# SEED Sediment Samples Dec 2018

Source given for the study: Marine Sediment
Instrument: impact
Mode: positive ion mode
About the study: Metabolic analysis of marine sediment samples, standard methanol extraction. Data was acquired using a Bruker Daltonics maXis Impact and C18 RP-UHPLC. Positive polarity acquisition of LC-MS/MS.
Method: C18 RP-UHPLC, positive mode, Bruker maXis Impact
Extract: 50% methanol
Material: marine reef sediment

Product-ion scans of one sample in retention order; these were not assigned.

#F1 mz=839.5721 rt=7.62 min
226.952|1.5,294.936|0.6,839.572|100.0

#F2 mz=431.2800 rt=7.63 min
90.975|18.5,138.986|18.7,158.964|40.5,226.953|14.9,311.301|23.2,431.281|100.0

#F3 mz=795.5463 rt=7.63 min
795.544|100.0

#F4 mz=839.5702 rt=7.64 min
226.950|18.5,362.927|7.8,430.910|4.7,839.568|100.0

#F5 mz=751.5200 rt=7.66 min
751.518|100.0

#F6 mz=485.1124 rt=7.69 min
485.112|100.0

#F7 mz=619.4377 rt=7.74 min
125.991|1.0,267.940|0.9,269.935|1.3,287.948|1.1,289.941|1.6,290.927|1.1,291.940|1.0,309.952|1.1,311.946|0.8,329.960|0.8,331.954|3.7,333.950|1.3,336.951|0.7,349.962|0.7,351.959|1.9,353.956|1.3,354.942|0.7,373.967|1.1,391.972|1.0,393.970|6.3,395.967|1.4,411.984|0.9,413.979|3.9,415.973|4.3,455.987|5.6,457.983|1.4,475.994|6.9,476.999|0.7,477.990|11.0,478.991|0.7,494.008|0.8,540.006|28.2,541.009|2.1,558.018|8.6,602.022|0.7,619.440|100.0

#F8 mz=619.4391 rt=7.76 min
125.991|0.6,267.943|0.6,269.938|1.0,274.932|0.6,287.946|0.9,289.943|1.4,290.929|0.8,291.937|0.6,309.955|0.7,311.947|1.0,329.959|0.6,331.954|2.5,333.949|0.8,351.960|1.5,352.947|0.5,353.954|0.9,371.970|0.5,373.965|0.6,391.977|0.6,393.971|4.5,395.967|1.0,411.979|0.6,413.978|2.8,415.973|2.3,455.988|3.8,457.983|1.2,475.994|4.4,477.990|7.6,478.982|0.8,540.006|20.0,541.008|1.5,558.016|5.4,559.021|0.6,619.440|100.0

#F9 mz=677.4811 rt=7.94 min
132.986|1.5,158.967|1.6,200.951|11.2,201.951|1.3,393.296|3.7,675.411|1.4,677.479|100.0

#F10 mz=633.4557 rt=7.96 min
158.963|3.2,226.950|6.5,307.262|2.0,353.265|2.5,597.383|2.0,633.455|100.0

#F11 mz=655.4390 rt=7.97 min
90.978|6.3,120.985|3.7,200.950|8.9,655.439|100.0

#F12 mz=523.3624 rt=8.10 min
522.599|4.8,523.362|100.0

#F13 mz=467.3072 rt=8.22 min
64.979|3.7,465.234|3.8,467.307|100.0

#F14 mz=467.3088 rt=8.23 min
467.238|6.3,467.308|100.0

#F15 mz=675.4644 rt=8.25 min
128.952|1.7,158.967|1.4,200.952|10.2,216.923|1.1,226.950|1.1,232.915|0.9,336.925|2.6,672.434|0.9,675.465|100.0

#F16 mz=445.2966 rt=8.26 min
128.955|10.9,443.342|6.3,445.296|100.0

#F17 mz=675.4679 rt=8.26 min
200.951|41.6,216.924|6.2,226.950|7.0,264.929|3.8,310.929|3.4,336.928|11.2,675.465|100.0

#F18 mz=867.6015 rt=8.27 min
158.963|5.2,200.952|6.5,216.921|4.6,226.952|19.3,336.927|8.2,867.603|100.0

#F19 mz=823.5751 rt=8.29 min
158.965|1.4,216.921|0.9,218.922|0.6,226.950|2.5,294.937|0.5,823.575|100.0

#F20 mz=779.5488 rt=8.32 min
158.963|0.6,779.550|100.0

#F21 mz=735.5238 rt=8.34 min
200.951|0.6,735.524|100.0

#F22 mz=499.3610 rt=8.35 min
90.977|14.8,158.963|28.9,226.951|17.2,497.225|4.9,499.360|100.0

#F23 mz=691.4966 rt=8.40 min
90.979|0.6,158.965|0.9,200.954|0.9,216.928|1.6,226.950|4.5,227.954|0.7,232.909|0.7,294.937|1.0,691.497|100.0

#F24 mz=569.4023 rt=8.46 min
90.975|14.8,158.964|17.8,200.955|7.3,226.953|25.4,311.302|7.3,569.402|100.0

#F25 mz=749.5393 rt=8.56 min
90.976|2.0,200.952|4.0,216.922|8.3,226.952|10.3,749.538|100.0

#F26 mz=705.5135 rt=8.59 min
90.980|3.0,158.963|5.1,200.952|4.5,226.952|23.4,264.924|2.4,362.926|5.0,393.293|2.5,430.916|2.4,705.514|100.0

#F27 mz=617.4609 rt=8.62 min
125.992|1.3,212.917|1.0,216.922|1.4,218.918|1.1,226.949|1.4,245.934|1.0,267.952|0.9,274.931|1.0,287.949|1.5,289.944|1.9,290.930|1.6,309.948|1.4,329.966|1.1,331.953|2.6,332.933|1.0,333.958|1.4,349.963|1.7,351.962|1.9,352.943|1.4,353.954|1.0,354.940|1.1,373.965|1.1,391.971|1.4,393.970|5.5,395.965|1.1,413.979|3.5,415.972|5.5,455.986|6.3,457.981|1.7,475.992|6.5,477.992|7.8,494.005|1.2,540.006|29.7,541.001|1.1,558.019|7.1,617.460|100.0

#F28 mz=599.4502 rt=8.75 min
158.964|2.3,190.925|3.0,200.951|12.4,226.952|2.0,311.293|1.7,312.326|1.3,596.596|1.9,599.450|100.0

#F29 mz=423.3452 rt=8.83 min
90.977|4.4,158.961|8.8,184.888|12.0,423.344|100.0

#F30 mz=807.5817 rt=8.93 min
90.975|4.2,140.071|3.0,158.965|8.1,200.950|7.8,216.922|7.1,226.951|11.3,328.893|2.9,336.928|4.6,478.857|3.9,532.840|4.1,807.581|100.0
